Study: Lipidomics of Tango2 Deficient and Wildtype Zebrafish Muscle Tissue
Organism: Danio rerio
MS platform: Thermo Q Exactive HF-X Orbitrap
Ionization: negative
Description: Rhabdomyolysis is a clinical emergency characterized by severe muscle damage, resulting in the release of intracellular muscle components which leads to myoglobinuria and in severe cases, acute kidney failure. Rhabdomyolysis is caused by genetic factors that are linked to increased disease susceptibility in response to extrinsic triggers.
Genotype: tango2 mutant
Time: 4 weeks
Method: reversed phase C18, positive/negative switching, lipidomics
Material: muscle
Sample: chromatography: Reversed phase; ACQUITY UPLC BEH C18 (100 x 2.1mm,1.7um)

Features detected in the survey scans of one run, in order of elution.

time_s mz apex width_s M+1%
660 961.482 2.1e6 6 69
660 464.316 1.6e6 8 -
660 1561.143 1.3e6 8 70
660 1575.157 1.1e6 5 -
660 832.510 9.6e5 10 -
660 689.648 8.1e5 17 -
660 574.499 6.9e5 6 -
660 1163.784 6.1e5 5 -
660 309.174 4.3e5 31 -
661 1115.762 1.8e6 5 -
661 756.603 1.7e6 6 59
661 813.617 1.6e6 6 -
661 327.233 1.6e6 8 -
661 753.595 1.4e6 6 -
661 586.499 1.2e6 10 -
661 1027.871 1.2e6 26 70
661 279.233 1.0e6 5 -
661 473.284 9.1e5 23 -
661 746.614 7.1e5 25 -
661 1508.100 5.2e5 12 -
663 1137.769 1.9e6 8 55
663 1486.089 1.6e6 4 -
663 929.478 1.1e6 5 68
663 1510.121 8.7e5 19 64
663 1584.146 7.6e5 6 -
663 859.532 6.4e5 13 -
663 725.644 6.1e5 21 -
663 1618.196 4.3e5 12 -
664 868.609 2.2e6 8 61
664 809.568 2.1e6 8 -
664 1089.744 1.9e6 9 80
664 712.531 1.8e6 17 -
664 886.582 1.5e6 12 64
664 1542.160 1.2e6 13 -
664 717.593 1.1e6 6 -
664 702.547 1.0e6 8 -
664 863.544 9.9e5 10 -
664 777.613 9.5e5 5 -
664 1006.531 6.1e5 12 -
665 1504.136 1.1e6 9 82
665 648.047 7.5e5 31 -
665 862.568 6.6e5 8 -
665 311.169 3.3e5 17 -
667 704.526 2.1e6 16 56
667 1551.164 2.1e6 7 -
667 353.201 3.3e5 19 -
668 932.640 2.1e6 7 61
668 863.506 9.6e5 19 -
668 605.590 9.0e5 13 -
668 829.581 8.8e5 12 -
668 872.622 8.6e5 5 -
668 466.331 8.6e5 5 -
668 1522.162 8.1e5 5 86
668 963.498 7.3e5 13 -
668 871.627 5.6e5 26 -
668 739.549 4.3e5 12 -
668 748.500 4.3e5 13 -
668 440.998 3.2e5 14 -
669 780.598 1.8e6 5 39
669 1552.147 1.8e6 10 93
669 1571.128 1.7e6 7 90
669 866.631 1.7e6 8 -
669 1512.137 1.0e6 14 108
669 850.518 9.0e5 7 -
669 1556.138 7.8e5 9 -
669 1595.170 6.5e5 9 -
669 765.529 4.7e5 16 -
669 365.003 3.4e5 13 -
670 979.493 2.0e6 7 61
670 349.275 1.3e6 8 -
670 753.566 1.2e6 7 -
670 845.570 1.0e6 10 -
670 329.249 1.0e6 7 -
670 1609.104 1.0e6 5 68
670 703.664 1.0e6 7 54
670 892.485 8.0e5 5 -
670 877.536 8.0e5 5 -
670 938.488 7.4e5 12 -
670 1577.172 4.7e5 12 -
670 481.427 4.7e5 9 -
670 1489.149 4.6e5 5 -
670 845.658 4.5e5 5 -
670 794.073 4.2e5 9 -
670 1497.151 3.7e5 8 -
670 521.022 3.5e5 57 -
672 218.896 1.2e6 9 -
672 749.513 8.9e5 27 -
672 1584.105 8.8e5 7 108
672 1531.151 4.4e5 10 -
672 762.510 4.1e5 22 -
673 1265.815 9.9e5 5 82
673 840.661 9.3e5 8 -
673 1545.118 6.6e5 5 110
673 1365.980 5.5e5 50 -
673 1129.777 4.9e5 9 -
673 858.531 4.7e5 13 -
673 699.500 4.5e5 22 -
673 824.545 4.1e5 13 -
673 1560.116 3.7e5 7 -
673 697.492 3.5e5 8 -
673 735.691 3.1e5 10 -
674 937.482 1.0e6 12 -
674 1521.118 5.8e5 5 -
674 864.536 4.7e5 13 -
674 762.603 4.6e5 12 -
674 842.556 4.5e5 6 -
674 667.518 3.5e5 8 -
674 1508.115 2.8e5 8 -
676 818.535 1.4e6 5 -
676 803.572 9.5e5 16 -
676 848.548 8.4e5 33 74
676 808.517 7.5e5 35 -
676 464.315 5.8e5 8 -
676 1511.130 5.1e5 5 -
677 663.632 2.1e6 8 49
677 1103.762 2.1e6 12 58
677 674.515 1.8e6 6 38
677 926.655 1.2e6 6 -
677 798.530 7.8e5 8 56
677 451.453 5.4e5 19 -
677 1551.147 4.2e5 8 -
677 710.566 3.4e5 10 -
677 481.010 3.2e5 9 -
677 431.012 2.1e5 8 -
678 894.625 1.5e6 9 52
678 596.564 1.0e6 7 43
678 681.534 8.1e5 25 -
678 201.802 4.5e5 9 -
678 642.570 4.2e5 5 -
680 845.595 1.1e6 4 -
680 1518.153 6.2e5 8 -
680 488.187 4.9e5 36 -
681 1151.782 1.5e6 8 71
681 766.576 1.1e6 7 -
681 1135.790 6.9e5 5 -
682 753.568 1.8e6 8 -
682 870.628 1.3e6 7 -
682 1566.183 1.1e6 13 61
682 1578.175 9.5e5 7 -
682 1540.169 9.0e5 8 -
682 946.588 8.9e5 10 -
682 718.577 8.0e5 16 -
684 1582.182 2.0e6 5 86
684 767.612 1.9e6 7 54
684 1568.188 1.8e6 7 102
684 882.625 1.8e6 8 82
684 1606.190 1.4e6 7 117
684 874.585 1.3e6 7 -
684 1544.167 1.2e6 8 -
684 1637.208 1.2e6 5 90
684 744.595 1.2e6 4 -
684 1580.171 1.1e6 8 91
684 1663.203 9.3e5 7 -
684 1488.142 8.9e5 9 69
684 1519.156 5.7e5 7 -
684 223.028 5.6e5 59 -
684 1633.208 4.7e5 9 -
684 609.034 4.7e5 25 -
685 1019.544 1.8e6 8 50
685 281.249 1.7e6 8 -
685 1610.189 1.5e6 8 138
685 1514.156 1.5e6 5 81
685 832.177 1.2e6 6 -
685 1556.168 1.1e6 8 78
685 283.264 9.7e5 9 -
685 833.062 9.3e5 8 -
685 1672.241 9.2e5 7 105
685 508.341 7.6e5 5 -
685 772.203 6.3e5 5 -
685 916.572 5.0e5 9 -
685 385.010 3.3e5 16 -
686 1688.210 1.2e6 6 88
686 1617.258 1.1e6 6 105
686 947.591 6.8e5 9 -
686 775.637 5.3e5 16 -
686 742.579 5.0e5 18 -
687 790.578 2.1e6 16 38
687 802.577 1.8e6 6 -
687 647.637 8.4e5 9 -
687 848.597 5.0e5 13 -
689 818.597 1.9e6 9 49
689 976.683 1.5e6 5 76
689 1564.174 1.3e6 12 146
689 1627.199 1.3e6 8 -
689 861.645 1.2e6 6 -
689 801.620 6.6e5 6 -
689 828.659 4.6e5 9 -
690 688.530 1.9e6 6 37
690 822.650 1.4e6 6 44
690 999.519 1.1e6 5 -
690 824.621 1.1e6 9 82
690 1587.223 1.0e6 5 -
690 1624.245 1.0e6 10 -
690 349.275 1.0e6 8 -
690 677.647 8.3e5 8 -
690 845.634 7.3e5 5 -
690 957.512 3.9e5 5 -
691 844.552 1.4e6 6 -
691 771.626 1.2e6 13 -
691 828.577 1.1e6 8 -
691 689.403 9.6e5 7 -
691 923.651 7.5e5 6 -
691 663.632 6.1e5 16 -
691 691.402 5.2e5 5 -
691 440.998 2.3e5 19 -
693 934.657 1.2e6 9 -
693 850.564 7.3e5 70 78
693 849.649 7.2e5 10 -
693 808.515 3.8e5 50 -
693 465.469 3.7e5 13 -
693 709.648 2.6e5 16 -
694 1079.710 2.0e6 5 83
694 839.566 6.7e5 24 -
694 1558.174 4.5e5 8 102
694 794.074 4.4e5 9 -
694 411.007 4.2e5 17 -
694 754.578 3.8e5 8 -
695 1130.708 1.7e6 7 60
695 749.384 1.2e6 7 32
695 1532.166 7.3e5 9 106
695 733.709 6.8e5 25 -
695 1548.199 6.5e5 5 76
695 690.542 2.6e5 8 -
697 931.492 1.9e6 8 64
697 802.518 1.7e6 7 41
697 747.387 1.6e6 7 -
697 1512.104 1.5e6 5 69
697 218.894 1.4e6 11 -
697 281.249 1.3e6 8 -
697 881.680 1.1e6 7 48
697 844.482 9.9e5 7 -
697 780.638 9.7e5 7 -
697 821.657 7.3e5 7 -
697 889.484 7.2e5 8 76
697 892.490 7.1e5 5 -
697 1546.184 5.7e5 7 66
697 1496.125 5.3e5 5 -
697 826.643 4.8e5 7 -
697 828.525 4.7e5 11 -
697 1516.137 3.9e5 5 -
698 910.658 1.7e6 13 64
698 1249.818 1.7e6 8 91
698 908.641 1.5e6 9 53
698 829.536 1.3e6 7 36
698 695.548 1.2e6 18 45
698 740.563 8.7e5 17 -
698 786.648 8.4e5 16 57
698 858.534 6.8e5 11 -
698 1143.793 6.3e5 7 -
698 339.200 3.2e5 32 -
698 531.799 3.1e5 26 -
698 266.152 2.5e5 19 -
698 279.006 2.1e5 16 -
699 789.652 2.1e6 7 43
699 688.590 1.6e6 7 55
699 642.586 1.4e6 7 -
699 842.633 1.1e6 7 -
699 1165.800 1.0e6 8 88
699 1149.806 6.8e5 5 85
699 747.500 6.0e5 35 64
699 850.637 6.0e5 13 63
699 724.583 4.7e5 7 -
699 852.575 4.1e5 7 -
701 806.654 1.7e6 11 -
701 830.373 9.6e5 5 -
701 828.375 9.4e5 5 -
701 754.624 8.5e5 5 -
701 800.628 6.8e5 5 -
701 710.567 3.4e5 19 -
701 691.663 3.2e5 19 -
701 715.612 2.8e5 24 -
701 860.542 2.7e5 5 -
702 943.650 1.8e6 7 71
702 771.639 8.1e5 5 -
702 831.663 7.7e5 7 -
702 731.696 7.1e5 12 63
702 661.653 3.4e5 8 -
702 820.519 3.4e5 21 -
702 864.543 3.0e5 5 -
702 481.010 2.8e5 15 -
703 815.668 2.0e6 7 -
703 563.554 1.9e6 8 41
703 624.560 1.2e6 7 44
703 599.530 1.2e6 9 44
703 578.553 1.0e6 7 -
703 749.706 8.0e5 9 51
703 716.557 7.7e5 26 35
703 896.641 6.9e5 5 71
703 837.599 6.6e5 9 55
703 614.530 4.5e5 12 -
703 648.560 3.6e5 9 -
703 341.004 3.4e5 63 -
703 602.531 2.5e5 5 -
703 323.013 2.0e5 9 -
703 242.176 1.7e5 8 -
705 898.654 5.6e5 7 -
705 974.669 5.5e5 5 -
705 836.596 5.3e5 9 -
705 636.597 5.1e5 8 -
705 741.565 5.1e5 12 -
705 756.594 4.6e5 5 -
705 858.680 4.5e5 5 -
705 894.638 4.2e5 5 -
705 906.555 3.9e5 11 -
705 677.546 2.9e5 5 -
705 878.501 2.7e5 17 -
705 367.035 2.7e5 71 -
705 669.052 2.6e5 15 -
705 356.998 1.8e5 16 -
706 960.674 1.9e6 5 61
706 732.557 1.8e6 7 52
706 805.647 1.2e6 7 -
706 1309.839 1.1e6 9 67
706 930.696 8.7e5 8 67
706 863.615 8.2e5 20 -
706 900.653 7.5e5 7 -
706 723.581 7.4e5 27 -
706 866.585 6.4e5 13 59
706 869.572 6.2e5 13 -
706 612.560 5.2e5 8 -
706 772.634 4.6e5 5 -
706 832.661 3.1e5 13 -
706 206.973 3.1e5 24 -
706 344.997 2.6e5 13 -
706 298.993 2.4e5 15 -
706 353.004 1.8e5 16 -
706 346.994 1.7e5 13 -
707 822.611 1.6e6 13 45
707 662.611 7.4e5 5 -
707 863.501 6.6e5 8 -
707 656.586 4.9e5 9 -
707 611.586 4.2e5 5 -
707 753.544 3.8e5 22 67
707 873.690 3.7e5 9 -
707 232.932 2.9e5 11 -
707 734.713 2.2e5 11 -
707 449.005 2.1e5 21 -
707 765.528 2.0e5 13 -
707 305.003 2.0e5 11 -
707 308.998 1.8e5 8 -
709 934.657 1.7e6 8 66
709 878.651 1.4e6 7 -
709 829.608 7.9e5 5 -
709 888.680 7.0e5 7 -
709 905.673 4.2e5 8 -
709 666.606 3.8e5 7 -
709 847.675 3.6e5 13 -
709 789.737 3.2e5 21 -
709 385.010 2.6e5 17 -
709 978.705 2.5e5 13 -
709 373.010 1.7e5 12 -
710 864.577 1.5e6 7 81
710 790.579 1.4e6 5 51
710 807.620 1.2e6 5 -
710 792.620 1.1e6 5 -
710 732.594 8.5e5 5 -
710 349.275 7.1e5 7 -
710 854.550 6.6e5 5 -
710 849.605 5.2e5 7 -
710 819.747 2.1e5 11 -
711 812.622 1.1e6 8 51
711 745.712 1.0e6 9 57
711 647.637 8.3e5 9 36
711 1614.254 6.0e5 7 86
711 747.726 5.7e5 16 46
711 983.524 5.5e5 5 -
711 848.602 5.4e5 5 -
711 828.657 4.8e5 7 -
711 1289.851 4.4e5 5 -
711 941.520 2.7e5 5 -
711 397.227 2.2e5 12 -
713 1131.791 1.6e6 7 74
713 942.675 9.9e5 7 60
713 827.684 6.0e5 5 -
713 777.738 5.3e5 9 -
713 763.609 2.7e5 25 -
713 744.522 2.6e5 9 -
714 889.706 1.9e6 8 45
714 808.588 1.8e6 7 52
714 829.684 1.8e6 8 -
714 804.377 1.4e6 7 41
714 872.687 5.6e5 7 -
714 566.554 5.4e5 5 -
714 862.578 4.3e5 9 -
714 808.371 4.2e5 5 -
714 1017.843 3.1e5 11 -
715 1263.834 1.9e6 7 74
715 608.565 1.6e6 7 -
715 799.605 1.2e6 12 -
715 784.374 5.8e5 8 -
715 365.003 3.0e5 8 -
715 549.527 2.9e5 9 -
715 207.837 2.2e5 15 -
715 235.926 2.0e5 10 -
717 754.360 2.2e6 8 50
717 640.590 1.4e6 5 35
717 780.377 1.3e6 7 47
717 846.671 9.5e5 7 -
717 801.668 9.3e5 8 -
717 728.343 7.5e5 7 -
